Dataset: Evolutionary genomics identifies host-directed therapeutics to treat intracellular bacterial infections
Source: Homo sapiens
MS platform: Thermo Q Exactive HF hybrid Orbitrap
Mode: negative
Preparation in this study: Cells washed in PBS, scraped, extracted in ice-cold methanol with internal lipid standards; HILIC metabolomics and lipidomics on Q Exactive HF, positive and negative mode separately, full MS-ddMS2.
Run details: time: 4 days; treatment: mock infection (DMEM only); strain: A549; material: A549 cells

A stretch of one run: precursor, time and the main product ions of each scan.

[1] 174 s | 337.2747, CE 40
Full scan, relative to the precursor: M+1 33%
MID, 10–50 %: 255.2333; 301.7931; 96.9589; 59.9250; 56.9040. HIGH, > 50 %: 337.2750; 293.2863.

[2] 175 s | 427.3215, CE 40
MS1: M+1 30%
LOW, ≤ 10 %: 301.7921; 300.2000; 53.9929; 250.8613. HIGH, > 50 %: 427.3217.

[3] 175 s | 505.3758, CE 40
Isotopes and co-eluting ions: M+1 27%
MID, 10–50 %: 301.7947; 472.5645; 95.0728; 101.0356. HIGH, > 50 %: 59.0124.

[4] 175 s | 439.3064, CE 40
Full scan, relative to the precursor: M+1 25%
MID, 10–50 %: 301.7833; 305.8121; 108.0866; 130.0633; 83.0547; 205.0715. HIGH, > 50 %: 59.0127.

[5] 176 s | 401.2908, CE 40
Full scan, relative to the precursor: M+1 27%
HIGH, > 50 %: 301.8084; 84.9221; 163.2773; 216.4936; 61.1703.

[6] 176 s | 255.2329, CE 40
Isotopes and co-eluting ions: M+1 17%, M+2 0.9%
LOW, ≤ 10 %: 237.2204. HIGH, > 50 %: 255.2330.

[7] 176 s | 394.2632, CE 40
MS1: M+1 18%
MID, 10–50 %: 301.8034; 249.3908; 339.4048. HIGH, > 50 %: 61.9871.

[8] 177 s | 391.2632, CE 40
HIGH, > 50 %: 59.0125.

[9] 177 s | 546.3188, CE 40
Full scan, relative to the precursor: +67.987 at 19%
MID, 10–50 %: 78.9581; 487.1703; 54.9965; 140.0101; 103.0128. HIGH, > 50 %: 464.3148.

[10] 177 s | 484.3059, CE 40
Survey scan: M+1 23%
MID, 10–50 %: 301.7856; 231.1113; 296.7123. HIGH, > 50 %: 312.2901.

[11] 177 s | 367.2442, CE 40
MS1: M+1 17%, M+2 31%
MID, 10–50 %: 174.8177; 83.0738; 61.0900; 68.9184. HIGH, > 50 %: 301.7913; 202.9873.

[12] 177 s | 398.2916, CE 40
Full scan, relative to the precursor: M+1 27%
MID, 10–50 %: 58.0863; 136.0865. HIGH, > 50 %: 301.7768; 301.8105; 53.9102; 88.9171; 151.1665; 101.1018; 328.8577.
